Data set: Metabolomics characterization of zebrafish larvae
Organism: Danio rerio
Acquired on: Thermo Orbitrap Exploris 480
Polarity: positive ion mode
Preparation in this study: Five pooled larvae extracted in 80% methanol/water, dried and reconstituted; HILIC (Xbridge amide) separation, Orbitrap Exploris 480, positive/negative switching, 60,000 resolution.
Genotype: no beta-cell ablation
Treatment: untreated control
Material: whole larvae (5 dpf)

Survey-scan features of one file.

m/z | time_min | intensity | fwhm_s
392.247 | 1.99 | 2.5e5 | 8
788.571 | 1.99 | 2.2e5 | 8
390.268 | 1.99 | 2.0e5 | 10
271.119 | 1.99 | 1.6e5 | 6
342.137 | 1.99 | 1.5e5 | 5
867.517 | 1.99 | 1.5e5 | 8
344.153 | 1.99 | 1.4e5 | 7
814.586 | 1.99 | 1.3e5 | 8
165.127 | 1.99 | 1.0e5 | 5
316.157 | 1.99 | 9.9e4 | 6
404.283 | 1.99 | 9.9e4 | 6
390.231 | 1.99 | 9.5e4 | 15
404.247 | 1.99 | 9.4e4 | 15
452.247 | 1.99 | 9.0e4 | 10
426.231 | 2.00 | 3.1e5 | 8
454.226 | 2.00 | 2.8e5 | 10
304.158 | 2.00 | 2.7e5 | 6
428.247 | 2.00 | 1.4e5 | 8
380.116 | 2.00 | 1.3e5 | 5
599.310 | 2.00 | 9.9e4 | 6
378.231 | 2.01 | 3.7e5 | 10
408.221 | 2.01 | 3.6e5 | 7
358.186 | 2.01 | 1.8e5 | 6
362.142 | 2.01 | 1.0e5 | 5
363.159 | 2.01 | 9.8e4 | 7
294.173 | 2.03 | 5.7e5 | 7
364.215 | 2.03 | 3.5e5 | 9
282.137 | 2.03 | 2.3e5 | 7
400.215 | 2.03 | 1.8e5 | 7
381.170 | 2.03 | 1.7e5 | 7
454.389 | 2.03 | 1.4e5 | 8
408.277 | 2.03 | 1.1e5 | 6
292.158 | 2.04 | 4.2e5 | 7
165.091 | 2.04 | 3.7e5 | 8
302.142 | 2.04 | 3.6e5 | 6
376.216 | 2.04 | 3.5e5 | 9
376.252 | 2.04 | 2.4e5 | 7
316.121 | 2.04 | 2.4e5 | 6
462.174 | 2.04 | 2.2e5 | 6
428.210 | 2.04 | 1.8e5 | 5
424.215 | 2.04 | 1.7e5 | 7
394.262 | 2.04 | 1.5e5 | 6
401.342 | 2.04 | 1.4e5 | 8
591.395 | 2.04 | 9.3e4 | 8
402.231 | 2.04 | 9.0e4 | 13
191.107 | 2.04 | 9.0e4 | 6
124.087 | 2.05 | 7.8e5 | 3
85.076 | 2.05 | 7.5e5 | 3
318.137 | 2.05 | 3.3e5 | 6
330.246 | 2.05 | 3.3e5 | 6
380.247 | 2.05 | 2.7e5 | 7
314.106 | 2.05 | 1.8e5 | 6
470.257 | 2.05 | 1.7e5 | 9
290.142 | 2.05 | 1.6e5 | 6
372.184 | 2.05 | 1.5e5 | 14
426.195 | 2.05 | 1.2e5 | 6
233.190 | 2.05 | 1.2e5 | 6
398.198 | 2.05 | 9.5e4 | 8
590.388 | 2.05 | 9.0e4 | 11
342.172 | 2.05 | 8.9e4 | 12
259.169 | 2.05 | 8.9e4 | 6
172.072 | 2.06 | 8.1e5 | 6
278.142 | 2.06 | 6.6e5 | 7
362.236 | 2.06 | 5.1e5 | 8
449.149 | 2.06 | 3.1e5 | 5
274.011 | 2.06 | 2.2e5 | 6
169.043 | 2.06 | 1.2e5 | 6
232.027 | 2.06 | 1.1e5 | 6
249.000 | 2.07 | 3.9e5 | 6
466.176 | 2.07 | 3.5e5 | 5
266.027 | 2.07 | 1.1e5 | 6
446.179 | 2.07 | 8.7e4 | 10
436.379 | 2.08 | 6.8e5 | 6
280.158 | 2.08 | 5.3e5 | 6
348.184 | 2.08 | 3.7e5 | 11
354.173 | 2.08 | 3.1e5 | 13
383.331 | 2.08 | 2.8e5 | 6
304.121 | 2.08 | 2.6e5 | 6
362.200 | 2.08 | 2.4e5 | 9
376.143 | 2.08 | 1.8e5 | 5
274.111 | 2.08 | 1.4e5 | 6
388.143 | 2.08 | 1.1e5 | 6
346.168 | 2.10 | 4.7e5 | 7
374.200 | 2.10 | 3.4e5 | 8
444.242 | 2.10 | 2.5e5 | 8
402.158 | 2.10 | 1.3e5 | 6
415.321 | 2.10 | 1.3e5 | 8
442.226 | 2.10 | 9.1e4 | 15
366.231 | 2.11 | 2.3e5 | 7
266.142 | 2.11 | 2.2e5 | 7
253.086 | 2.11 | 1.7e5 | 6
430.262 | 2.11 | 1.2e5 | 6
225.091 | 2.11 | 8.9e4 | 5
451.165 | 2.12 | 6.8e5 | 6
124.087 | 2.12 | 3.9e5 | 3
548.325 | 2.12 | 3.2e5 | 8
264.126 | 2.12 | 3.1e5 | 7
468.191 | 2.12 | 1.7e5 | 6
334.169 | 2.12 | 1.4e5 | 8
476.231 | 2.14 | 8.9e4 | 6
350.200 | 2.15 | 6.6e5 | 11
322.168 | 2.15 | 6.4e5 | 6
250.111 | 2.15 | 4.0e5 | 8
352.215 | 2.15 | 3.4e5 | 7
392.186 | 2.15 | 2.5e5 | 8
312.217 | 2.15 | 2.4e5 | 6
330.137 | 2.15 | 2.3e5 | 7
252.126 | 2.15 | 2.1e5 | 5
274.184 | 2.15 | 1.1e5 | 6
357.145 | 2.15 | 1.0e5 | 4
353.269 | 2.15 | 9.9e4 | 16
440.210 | 2.15 | 9.7e4 | 10
320.153 | 2.17 | 6.5e5 | 5
284.122 | 2.17 | 4.2e5 | 8
253.122 | 2.17 | 1.2e5 | 5
370.145 | 2.17 | 1.1e5 | 6
386.163 | 2.18 | 8.2e5 | 6
359.164 | 2.18 | 8.0e5 | 6
260.168 | 2.18 | 4.8e5 | 8
624.447 | 2.18 | 4.2e5 | 8
429.373 | 2.18 | 4.0e5 | 6
341.154 | 2.18 | 2.9e5 | 6
610.432 | 2.18 | 1.8e5 | 6
426.195 | 2.18 | 1.5e5 | 7
340.194 | 2.18 | 1.1e5 | 7
323.143 | 2.18 | 9.9e4 | 7
381.146 | 2.18 | 9.2e4 | 5
306.173 | 2.19 | 7.2e5 | 8
430.380 | 2.19 | 6.5e5 | 7
606.413 | 2.19 | 1.5e5 | 5
325.237 | 2.19 | 1.2e5 | 14
360.274 | 2.19 | 1.2e5 | 8
303.136 | 2.19 | 1.0e5 | 6
327.253 | 2.19 | 9.8e4 | 7
309.243 | 2.19 | 9.2e4 | 10
236.165 | 2.20 | 9.8e4 | 5
336.184 | 2.21 | 4.1e5 | 11
499.353 | 2.21 | 2.4e5 | 6
338.200 | 2.21 | 2.3e5 | 9
299.162 | 2.21 | 1.8e5 | 6
314.132 | 2.21 | 9.2e4 | 4
328.212 | 2.22 | 4.4e5 | 10
335.220 | 2.22 | 2.6e5 | 6
372.148 | 2.22 | 2.4e5 | 4
349.274 | 2.22 | 2.2e5 | 6
358.295 | 2.22 | 1.7e5 | 6
372.274 | 2.22 | 1.4e5 | 14
349.199 | 2.22 | 1.3e5 | 5
326.195 | 2.23 | 7.1e5 | 5
313.237 | 2.23 | 7.0e5 | 8
318.173 | 2.23 | 3.6e5 | 6
385.274 | 2.23 | 3.5e5 | 8
327.217 | 2.23 | 1.8e5 | 18
344.279 | 2.23 | 1.8e5 | 6
596.416 | 2.23 | 1.7e5 | 6
449.348 | 2.23 | 1.4e5 | 5
456.262 | 2.23 | 9.9e4 | 7
564.320 | 2.25 | 5.0e5 | 5
407.302 | 2.25 | 4.8e5 | 6
281.211 | 2.25 | 3.4e5 | 7
272.222 | 2.25 | 2.6e5 | 8
398.241 | 2.25 | 2.5e5 | 5
574.315 | 2.25 | 2.4e5 | 6
277.216 | 2.25 | 2.4e5 | 9
473.338 | 2.25 | 1.8e5 | 5
296.153 | 2.25 | 1.7e5 | 4
538.244 | 2.25 | 1.4e5 | 6
809.543 | 2.25 | 1.4e5 | 7
436.146 | 2.25 | 1.4e5 | 6
310.200 | 2.25 | 1.3e5 | 8
250.119 | 2.25 | 1.2e5 | 5
327.008 | 2.25 | 1.1e5 | 3
308.152 | 2.25 | 1.1e5 | 8
404.100 | 2.25 | 1.0e5 | 6
249.221 | 2.25 | 1.0e5 | 7
434.312 | 2.25 | 9.9e4 | 5
329.005 | 2.25 | 9.8e4 | 3
623.504 | 2.25 | 9.7e4 | 5
231.211 | 2.25 | 9.6e4 | 5
370.259 | 2.25 | 9.2e4 | 14
497.293 | 2.26 | 6.1e5 | 6
406.205 | 2.26 | 4.3e5 | 5
539.277 | 2.26 | 4.3e5 | 5
506.192 | 2.26 | 4.1e5 | 7
329.153 | 2.26 | 3.4e5 | 7
283.190 | 2.26 | 3.1e5 | 12
317.211 | 2.26 | 2.9e5 | 6
453.356 | 2.26 | 2.2e5 | 7
751.510 | 2.26 | 2.1e5 | 5
381.315 | 2.26 | 2.0e5 | 5
452.322 | 2.26 | 1.9e5 | 7
328.248 | 2.26 | 1.8e5 | 7
403.134 | 2.26 | 1.8e5 | 6
297.206 | 2.26 | 1.6e5 | 12
342.153 | 2.26 | 1.4e5 | 7
341.196 | 2.26 | 1.3e5 | 13
344.207 | 2.26 | 1.2e5 | 16
323.222 | 2.26 | 1.2e5 | 14
452.374 | 2.26 | 1.2e5 | 5
392.255 | 2.26 | 1.1e5 | 5
